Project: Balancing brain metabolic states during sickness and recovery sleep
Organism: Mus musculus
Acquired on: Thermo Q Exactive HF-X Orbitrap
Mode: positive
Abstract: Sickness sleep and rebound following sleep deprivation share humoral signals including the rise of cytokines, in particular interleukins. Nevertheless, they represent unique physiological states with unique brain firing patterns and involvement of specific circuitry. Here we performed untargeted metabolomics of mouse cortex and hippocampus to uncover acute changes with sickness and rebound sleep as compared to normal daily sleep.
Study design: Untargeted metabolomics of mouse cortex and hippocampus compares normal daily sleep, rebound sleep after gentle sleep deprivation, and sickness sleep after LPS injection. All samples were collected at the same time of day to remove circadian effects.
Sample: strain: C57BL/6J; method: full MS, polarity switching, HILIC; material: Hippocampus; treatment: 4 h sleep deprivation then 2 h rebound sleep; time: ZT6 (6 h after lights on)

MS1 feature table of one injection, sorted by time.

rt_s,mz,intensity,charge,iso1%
179,80.0494,3.2e6,-,-
179,147.0763,2.9e6,-,-
179,203.0182,2.5e6,-,-
179,201.3471,2.2e6,-,-
179,245.1495,2.0e6,-,-
179,170.1175,1.9e6,-,-
179,309.1543,1.8e6,-,-
179,126.0742,1.6e6,-,-
179,96.0443,1.6e6,-,-
179,154.0498,1.5e6,-,-
179,187.0968,1.4e6,-,-
179,119.0604,1.3e6,-,-
179,164.0818,1.2e6,-,-
179,227.1028,1.1e6,-,-
179,110.0600,9.9e5,-,-
179,476.2054,9.4e5,-,-
179,276.0897,7.0e5,-,-
179,246.1869,6.7e5,-,-
179,118.0651,6.0e5,-,-
179,200.1643,5.4e5,-,-
179,85.0635,5.3e5,-,-
179,184.1084,5.3e5,-,-
179,102.0549,4.0e5,-,-
180,434.1949,3.7e6,1,18
180,177.0870,1.9e6,-,-
180,159.0764,1.7e6,-,-
180,167.0927,1.5e6,-,-
180,116.0706,1.4e6,-,-
180,136.0618,1.3e6,-,-
180,159.0652,4.7e5,-,-
181,194.0846,5.2e6,-,-
181,380.2555,1.6e6,-,-
181,657.2345,1.3e6,-,-
181,919.4915,5.5e5,-,-
181,260.1854,4.4e5,-,-
181,156.1019,2.9e5,-,-
182,250.0933,1.7e6,1,11
182,132.0655,9.8e5,-,-
182,264.2683,5.8e5,-,-
182,222.1218,5.2e5,-,-
182,90.0550,4.2e5,-,-
183,194.0846,5.5e6,-,-
183,196.1180,2.0e6,1,7
183,489.3974,3.9e5,-,-
184,102.0914,3.3e6,-,-
185,122.0812,1.8e6,-,-
185,240.0713,5.1e5,-,-
185,212.0890,4.1e5,-,-
185,285.2977,3.6e5,-,-
187,184.0968,1.2e6,-,-
187,220.1445,4.0e5,-,-
189,202.1076,2.6e6,1,8
189,242.0996,6.4e5,-,-
189,324.0913,3.0e5,-,-
190,85.0760,3.6e6,-,-
190,126.1026,9.9e5,-,-
190,103.0866,7.2e5,-,-
190,87.0917,5.0e5,-,-
190,246.1143,3.7e5,-,-
190,128.1182,2.7e5,-,-
191,110.0713,1.3e6,-,-
191,122.0713,9.4e5,-,-
191,97.0761,8.0e5,-,-
191,111.0917,5.2e5,-,-
191,220.1129,4.3e5,-,-
191,126.0219,3.4e5,-,-
192,168.0325,4.8e5,-,-
192,220.0919,3.9e5,-,-
192,171.1491,2.8e5,-,-
192,185.0920,2.7e5,-,-
194,221.1212,5.2e6,-,-
194,203.1026,2.8e5,-,-
196,212.0903,6.3e5,-,-
197,213.0947,3.7e5,-,-
198,423.1823,7.3e5,-,-
199,337.1489,2.3e6,1,11
199,355.1594,1.6e6,1,17
199,219.0863,7.8e5,-,-
199,246.1698,6.9e5,1,16
199,372.1860,4.3e5,-,-
203,113.0345,1.1e6,-,-
205,212.1196,3.8e5,-,-
205,572.4878,2.7e5,-,-
206,98.0713,2.0e6,-,-
206,83.0603,1.8e6,-,-
206,112.0869,1.7e6,-,-
206,85.0760,1.4e6,-,-
206,110.0713,1.2e6,-,-
206,171.0764,8.8e5,-,-
206,122.0713,8.5e5,-,-
206,97.0760,8.5e5,-,-
206,137.0822,5.9e5,-,-
206,103.0866,5.3e5,-,-
206,136.0869,4.3e5,-,-
206,163.0979,4.2e5,-,-
206,150.1125,4.1e5,-,-
206,109.0761,3.6e5,-,-
206,149.0822,3.5e5,-,-
206,139.0978,3.2e5,-,-
206,138.1026,3.1e5,-,-
